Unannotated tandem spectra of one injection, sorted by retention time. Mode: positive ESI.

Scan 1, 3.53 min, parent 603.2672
227.0581=222,
228.0624=21,
245.0688=413,
246.0718=47,
263.0793=646,
264.0824=73,
281.0889=49,
415.1624=1000,
416.1657=239,
417.1677=42,
433.1727=48

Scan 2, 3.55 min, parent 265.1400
105.0697=39,
109.0634=51,
123.0796=55,
149.0953=57,
171.0303=42,
191.1048=42,
205.0814=45,
209.1139=36,
227.0597=34,
245.0699=59,
265.1393=1000

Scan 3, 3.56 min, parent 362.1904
89.0613=156,
105.0334=1000,
163.0742=601,
181.0572=132,
207.0505=224,
227.0588=137,
245.0691=440,
263.0812=349,
319.1135=142,
359.6837=377,
360.1809=134,
362.1921=452

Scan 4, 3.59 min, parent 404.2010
123.0439=123,
149.0576=140,
163.0749=385,
167.0669=220,
207.0563=124,
227.0570=143,
272.1493=121,
277.0882=124,
401.6887=192,
404.1985=1000

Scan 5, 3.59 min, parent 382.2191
89.0600=571,
99.0419=317,
130.9991=383,
133.0857=396,
189.0413=362,
196.0825=371,
207.0487=1000,
218.0959=542,
227.0556=492,
233.0754=337,
240.1065=475,
251.0782=458,
259.0850=396,
263.0763=396,
268.0941=450,
277.0937=492,
359.1808=392

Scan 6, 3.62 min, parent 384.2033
89.0590=277,
107.0494=379,
130.9998=249,
163.0274=187,
167.0714=228,
189.0198=201,
205.1305=448,
207.0531=199,
233.0671=282,
277.0988=448,
381.1961=182,
381.6953=573,
384.2021=1000

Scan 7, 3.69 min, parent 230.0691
77.0387=78,
95.0490=41,
100.9906=48,
105.0331=1000,
106.0370=61,
117.0007=34,
119.0006=34,
145.0162=53,
147.9825=62,
149.0588=491,
150.0626=48,
160.9904=446,
163.0263=65,
165.9928=94,
179.0008=535,
180.0044=36,
184.0031=85,
197.0112=610,
198.0143=42,
202.0145=47,
215.0214=607,
216.0252=32

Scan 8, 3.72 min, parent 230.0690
77.0383=74,
95.0486=45,
100.9913=43,
105.0331=1000,
106.0367=60,
117.0008=24,
119.0007=26,
145.0162=48,
147.9825=51,
149.0589=393,
150.0609=43,
160.9899=385,
161.9916=23,
163.0265=61,
165.9927=81,
179.0004=430,
180.0042=27,
184.0036=93,
197.0112=539,
202.0134=44,
215.0218=584,
216.0258=31

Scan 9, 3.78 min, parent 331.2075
105.0327=269,
106.0341=35,
123.0770=28,
130.9972=28,
149.0584=422,
150.0613=33,
163.0273=28,
178.9992=62,
197.0122=77,
215.0221=56,
230.0685=63,
285.0625=61,
329.1935=62,
331.2082=1000

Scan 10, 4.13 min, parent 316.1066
105.0332=436,
106.0365=39,
123.0779=29,
149.0590=1000,
150.0619=118

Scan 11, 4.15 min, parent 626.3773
337.1046=36,
394.9686=25,
456.9883=28,
478.9890=39,
540.0076=26,
541.0081=127,
542.0048=23,
559.0187=30,
622.0262=47,
623.0293=1000,
624.0332=246

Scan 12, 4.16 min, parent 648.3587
89.0585=86,
133.0858=117,
149.0580=49,
177.1152=41,
265.0717=40,
337.1038=1000,
338.1081=123,
365.1286=102,
645.3467=90,
648.3581=304

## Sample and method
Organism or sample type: Homo sapiens
MS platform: maXis
Method: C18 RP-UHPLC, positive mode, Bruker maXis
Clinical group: preterm infant
Material: infant stool
Dataset: CMI - IPH - The Association Between Milk Feedings in the Preterm Population
